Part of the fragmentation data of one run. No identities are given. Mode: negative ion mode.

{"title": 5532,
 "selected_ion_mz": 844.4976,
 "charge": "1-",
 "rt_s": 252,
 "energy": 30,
 "msms": {"140.012": 29, "147.815": 30, "281.251": 41, "283.264": 92, "464.314": 54, "794.743": 31, "826.482": 35, "833.412": 34, "844.497": 100}}

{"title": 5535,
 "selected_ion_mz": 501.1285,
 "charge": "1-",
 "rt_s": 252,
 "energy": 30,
 "msms": {"59.014": 100, "425.077": 66, "441.107": 34, "469.760": 20}}

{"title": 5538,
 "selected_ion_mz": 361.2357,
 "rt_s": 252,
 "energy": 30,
 "msms": {"59.014": 14, "97.066": 1, "279.204": 1, "279.233": 100, "361.234": 6}}

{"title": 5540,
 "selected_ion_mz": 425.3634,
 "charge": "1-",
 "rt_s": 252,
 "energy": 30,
 "msms": {"59.014": 100, "78.032": 68, "89.932": 61, "268.067": 74, "269.115": 78, "407.350": 94}}

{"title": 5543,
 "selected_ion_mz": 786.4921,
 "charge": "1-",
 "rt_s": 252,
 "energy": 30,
 "msms": {"223.135": 100, "279.235": 36, "281.250": 90, "351.219": 36, "786.493": 92}}

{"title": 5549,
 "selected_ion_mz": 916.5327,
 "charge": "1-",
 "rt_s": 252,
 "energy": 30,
 "msms": {"97.066": 4, "123.082": 6, "133.102": 4, "147.119": 6, "152.996": 14, "168.043": 15, "203.181": 3, "224.069": 12, "257.227": 23, "259.170": 6, "267.233": 5, "269.250": 5, "271.206": 17, "287.167": 9, "301.217": 100, "301.262": 4, "302.221": 5, "315.197": 32, "329.213": 5, "526.296": 8, "796.453": 9, "842.504": 4}}

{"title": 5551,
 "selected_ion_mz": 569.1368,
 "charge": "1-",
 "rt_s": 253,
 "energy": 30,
 "msms": {"87.009": 5, "284.974": 7, "353.036": 46, "354.041": 5, "421.098": 13, "569.138": 100}}

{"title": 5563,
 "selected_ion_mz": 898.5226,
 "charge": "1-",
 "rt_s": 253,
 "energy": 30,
 "msms": {"262.803": 14, "267.234": 26, "301.217": 100, "315.199": 40, "329.214": 17, "386.242": 14, "391.947": 15, "413.282": 15, "447.085": 13, "551.597": 14, "554.300": 13, "623.293": 15, "803.559": 16, "824.507": 22}}

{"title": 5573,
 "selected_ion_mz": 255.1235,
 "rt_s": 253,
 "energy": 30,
 "msms": {"255.161": 1, "255.200": 4, "255.233": 100, "255.303": 1}}

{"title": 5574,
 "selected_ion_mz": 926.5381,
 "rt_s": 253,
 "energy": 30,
 "msms": {"117.061": 26, "152.997": 34, "279.234": 100, "295.264": 32, "856.437": 30}}

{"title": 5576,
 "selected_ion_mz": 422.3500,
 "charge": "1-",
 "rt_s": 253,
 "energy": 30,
 "msms": {"59.014": 100, "118.987": 5, "151.842": 6, "218.769": 7}}

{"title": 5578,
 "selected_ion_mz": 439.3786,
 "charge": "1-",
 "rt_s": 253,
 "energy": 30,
 "msms": {"59.014": 28, "75.009": 16, "79.005": 15, "130.091": 17, "225.009": 17, "279.233": 23, "439.383": 100}}

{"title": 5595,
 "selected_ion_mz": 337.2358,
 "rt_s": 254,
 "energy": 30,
 "msms": {"59.014": 19, "66.477": 8, "68.780": 8, "92.214": 9, "111.846": 8, "160.658": 8, "255.233": 100, "275.428": 9}}

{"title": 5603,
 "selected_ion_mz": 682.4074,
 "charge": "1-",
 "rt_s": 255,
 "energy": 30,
 "msms": {"81.019": 31, "131.118": 30, "177.129": 62, "221.119": 100, "236.086": 30, "279.233": 48, "281.250": 93, "517.965": 34}}

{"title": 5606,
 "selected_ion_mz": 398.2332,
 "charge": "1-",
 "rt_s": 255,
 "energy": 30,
 "msms": {"322.725": 19, "369.717": 18, "398.232": 100}}

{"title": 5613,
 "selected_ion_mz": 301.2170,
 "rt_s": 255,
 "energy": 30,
 "msms": {"59.011": 22, "59.014": 100, "87.009": 43, "280.776": 24, "301.215": 88}}

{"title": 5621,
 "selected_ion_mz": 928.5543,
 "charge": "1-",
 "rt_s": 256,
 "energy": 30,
 "msms": {"122.985": 13, "152.995": 14, "168.043": 14, "227.142": 7, "279.234": 12, "281.248": 100, "282.256": 9, "311.292": 8, "409.727": 7, "506.329": 9, "541.555": 8, "668.964": 8}}

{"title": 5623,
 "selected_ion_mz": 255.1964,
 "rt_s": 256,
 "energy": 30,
 "msms": {"255.162": 1, "255.201": 4, "255.233": 100, "255.287": 1, "255.304": 1}}

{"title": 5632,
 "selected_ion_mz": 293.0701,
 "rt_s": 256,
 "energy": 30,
 "msms": {"67.995": 7, "193.160": 20, "249.187": 8, "293.070": 100}}

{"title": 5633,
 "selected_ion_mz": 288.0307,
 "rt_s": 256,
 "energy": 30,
 "msms": {"59.014": 100, "66.935": 2, "68.907": 3, "87.047": 2, "185.963": 5, "203.973": 9, "227.973": 16}}

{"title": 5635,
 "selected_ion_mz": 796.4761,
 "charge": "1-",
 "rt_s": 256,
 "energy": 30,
 "msms": {"102.896": 22, "121.850": 24, "177.106": 22, "267.176": 43, "267.233": 27, "269.249": 100, "786.417": 25, "796.480": 77}}

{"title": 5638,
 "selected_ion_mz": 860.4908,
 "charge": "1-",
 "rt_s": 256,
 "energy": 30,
 "msms": {"152.996": 28, "214.003": 27, "283.265": 100, "351.970": 30}}

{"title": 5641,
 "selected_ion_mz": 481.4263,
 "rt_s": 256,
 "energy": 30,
 "msms": {"61.988": 26, "279.233": 21, "284.268": 51, "423.383": 31, "481.433": 100}}

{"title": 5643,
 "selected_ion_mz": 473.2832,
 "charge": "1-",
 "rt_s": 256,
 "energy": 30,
 "msms": {"59.014": 29, "87.009": 12, "405.909": 7, "473.282": 100}}

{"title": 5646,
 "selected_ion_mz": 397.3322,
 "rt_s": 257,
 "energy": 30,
 "msms": {"57.035": 23, "59.014": 41, "105.129": 24, "143.822": 26, "188.111": 23, "397.336": 100}}

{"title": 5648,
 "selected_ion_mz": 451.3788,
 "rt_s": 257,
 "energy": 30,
 "msms": {"61.988": 13, "121.030": 22, "307.150": 9, "359.125": 8, "451.382": 100}}

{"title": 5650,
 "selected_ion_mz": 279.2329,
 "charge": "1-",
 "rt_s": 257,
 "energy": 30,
 "msms": {"279.153": 1, "279.233": 100, "279.297": 1, "279.313": 1}}

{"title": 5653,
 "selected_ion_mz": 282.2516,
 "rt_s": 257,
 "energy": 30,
 "msms": {"84.061": 5, "102.500": 5, "119.527": 5, "143.201": 5, "172.584": 6, "196.430": 5, "211.016": 5, "282.251": 100}}

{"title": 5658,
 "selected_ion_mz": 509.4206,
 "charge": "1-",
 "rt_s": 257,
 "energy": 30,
 "msms": {"59.014": 8, "61.988": 7, "178.007": 6, "297.989": 6, "425.078": 7, "491.409": 11, "493.141": 15, "509.423": 100}}

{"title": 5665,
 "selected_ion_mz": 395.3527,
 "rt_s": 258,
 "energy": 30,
 "msms": {"54.417": 11, "62.740": 11, "66.477": 10, "124.887": 10, "135.739": 9, "152.085": 10, "208.619": 10, "209.432": 11, "395.357": 100}}

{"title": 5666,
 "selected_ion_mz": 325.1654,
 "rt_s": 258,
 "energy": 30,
 "msms": {"291.785": 100}}

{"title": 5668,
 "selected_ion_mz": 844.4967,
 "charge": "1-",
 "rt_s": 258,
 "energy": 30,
 "msms": {"97.030": 44, "140.012": 50, "196.038": 52, "221.861": 41, "281.249": 68, "283.265": 100, "342.373": 52, "464.313": 97, "844.505": 85}}

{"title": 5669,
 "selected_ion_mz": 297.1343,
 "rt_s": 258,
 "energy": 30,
 "msms": {"59.014": 100}}

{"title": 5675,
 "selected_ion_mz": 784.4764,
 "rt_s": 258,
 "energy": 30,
 "msms": {"90.124": 36, "100.934": 41, "255.234": 43, "281.249": 100, "784.478": 85}}

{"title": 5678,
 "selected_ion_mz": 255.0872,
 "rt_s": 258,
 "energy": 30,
 "msms": {"255.162": 1, "255.201": 4, "255.233": 100, "255.304": 1}}

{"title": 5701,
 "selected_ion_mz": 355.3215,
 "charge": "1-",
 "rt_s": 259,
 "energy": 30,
 "msms": {"59.014": 100, "110.997": 36, "132.002": 38, "225.150": 60, "272.735": 39}}

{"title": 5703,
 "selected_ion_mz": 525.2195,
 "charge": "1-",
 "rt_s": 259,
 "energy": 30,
 "msms": {"59.014": 43, "97.066": 27, "293.072": 90, "353.038": 100, "440.001": 33, "465.428": 36}}

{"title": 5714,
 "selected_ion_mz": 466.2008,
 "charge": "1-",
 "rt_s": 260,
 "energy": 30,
 "msms": {"52.027": 33, "59.014": 100, "61.988": 73, "68.919": 34, "87.070": 34, "269.252": 41, "293.073": 49, "294.073": 71, "350.313": 35}}

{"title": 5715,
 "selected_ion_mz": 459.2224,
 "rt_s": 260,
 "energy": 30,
 "msms": {"52.920": 24, "59.014": 100, "82.932": 22, "459.229": 51}}

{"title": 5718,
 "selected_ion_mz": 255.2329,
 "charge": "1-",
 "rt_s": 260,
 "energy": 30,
 "msms": {"255.162": 1, "255.201": 4, "255.233": 100, "255.288": 1, "255.303": 1}}

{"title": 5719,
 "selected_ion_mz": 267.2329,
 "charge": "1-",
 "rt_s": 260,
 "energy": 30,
 "msms": {"267.158": 1, "267.233": 100, "267.308": 1}}

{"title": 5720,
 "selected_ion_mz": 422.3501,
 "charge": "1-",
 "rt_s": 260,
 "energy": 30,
 "msms": {"59.014": 100, "133.792": 1}}

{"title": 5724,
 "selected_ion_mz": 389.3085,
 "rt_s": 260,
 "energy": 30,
 "msms": {"59.014": 100, "87.009": 2, "98.136": 2, "135.922": 3}}

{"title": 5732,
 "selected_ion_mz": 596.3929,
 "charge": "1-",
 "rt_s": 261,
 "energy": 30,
 "msms": {"88.639": 24, "121.254": 22, "122.693": 26, "297.281": 100, "522.356": 91, "523.347": 24}}

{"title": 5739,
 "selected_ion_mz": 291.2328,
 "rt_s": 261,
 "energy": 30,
 "msms": {"59.014": 100, "71.963": 71, "161.023": 67, "207.807": 71}}

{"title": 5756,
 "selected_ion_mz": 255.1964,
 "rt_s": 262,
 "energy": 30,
 "msms": {"255.162": 1, "255.202": 4, "255.233": 100, "255.304": 1}}

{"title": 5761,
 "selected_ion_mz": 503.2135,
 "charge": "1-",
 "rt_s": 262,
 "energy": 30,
 "msms": {"55.913": 5, "59.014": 3, "288.356": 2, "419.120": 3, "498.547": 1, "503.215": 100}}

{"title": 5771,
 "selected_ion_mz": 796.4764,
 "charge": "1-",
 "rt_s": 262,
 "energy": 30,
 "msms": {"164.039": 22, "167.109": 19, "204.891": 18, "267.176": 28, "269.248": 100, "301.218": 28, "329.175": 26, "466.294": 30, "517.827": 20, "796.483": 56}}

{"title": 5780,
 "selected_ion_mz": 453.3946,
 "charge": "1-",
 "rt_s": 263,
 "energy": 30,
 "msms": {"59.014": 23, "69.058": 9, "76.907": 9, "152.865": 7, "391.409": 8, "393.347": 8, "453.398": 100}}

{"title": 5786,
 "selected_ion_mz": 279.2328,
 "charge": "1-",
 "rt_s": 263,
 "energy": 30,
 "msms": {"279.154": 1, "279.168": 1, "279.233": 100, "279.314": 1}}

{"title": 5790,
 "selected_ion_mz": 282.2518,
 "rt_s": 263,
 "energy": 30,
 "msms": {"50.911": 5, "61.572": 5, "69.282": 5, "139.160": 6, "151.802": 5, "282.252": 100}}

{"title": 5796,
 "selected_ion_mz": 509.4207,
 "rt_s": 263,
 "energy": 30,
 "msms": {"57.035": 8, "59.014": 16, "61.988": 12, "73.030": 7, "97.066": 9, "157.039": 8, "202.863": 6, "360.029": 8, "491.408": 10, "509.421": 100}}

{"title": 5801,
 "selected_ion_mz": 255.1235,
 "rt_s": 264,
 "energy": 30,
 "msms": {"255.162": 1, "255.201": 4, "255.233": 100, "255.304": 1}}

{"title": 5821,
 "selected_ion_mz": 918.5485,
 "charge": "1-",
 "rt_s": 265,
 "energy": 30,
 "msms": {"125.002": 7, "136.066": 7, "152.996": 18, "168.043": 24, "224.070": 14, "257.229": 27, "301.217": 100, "302.220": 15, "303.233": 74, "315.197": 10, "317.213": 49, "318.218": 8, "542.275": 7, "798.475": 7}}

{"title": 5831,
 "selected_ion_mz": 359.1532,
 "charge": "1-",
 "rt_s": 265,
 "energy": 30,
 "msms": {"59.014": 33, "87.009": 6, "87.046": 4, "113.061": 4, "359.153": 100}}

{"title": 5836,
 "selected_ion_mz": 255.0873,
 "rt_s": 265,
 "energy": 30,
 "msms": {"255.162": 1, "255.202": 4, "255.233": 100, "255.287": 1, "255.303": 1}}

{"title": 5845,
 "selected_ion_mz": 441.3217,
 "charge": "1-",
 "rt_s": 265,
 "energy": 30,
 "msms": {"59.014": 100, "76.953": 17, "100.065": 18, "326.715": 17}}

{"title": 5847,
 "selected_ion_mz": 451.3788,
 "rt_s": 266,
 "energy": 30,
 "msms": {"61.989": 21, "130.891": 17, "246.068": 16, "451.385": 100}}

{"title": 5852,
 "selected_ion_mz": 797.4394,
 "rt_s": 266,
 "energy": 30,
 "msms": {"238.765": 27, "266.107": 24, "269.249": 79, "270.251": 27, "301.218": 100, "401.429": 28, "579.236": 26}}

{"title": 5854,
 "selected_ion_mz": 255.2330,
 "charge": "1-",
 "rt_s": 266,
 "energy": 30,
 "msms": {"255.162": 1, "255.201": 4, "255.233": 100, "255.287": 1, "255.304": 1}}

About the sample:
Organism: Caenorhabditis elegans
Acquired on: Thermo Orbitrap ID-X Tribrid
Method: negative mode lipidomics, C18
Material: whole worms (day 1 adults)
Medium: NGM plates with OP50, 51 mM NaCl
Time: day 1 adult
Genotype: wild type
Sample: sample source: C.Elegans tissue
Data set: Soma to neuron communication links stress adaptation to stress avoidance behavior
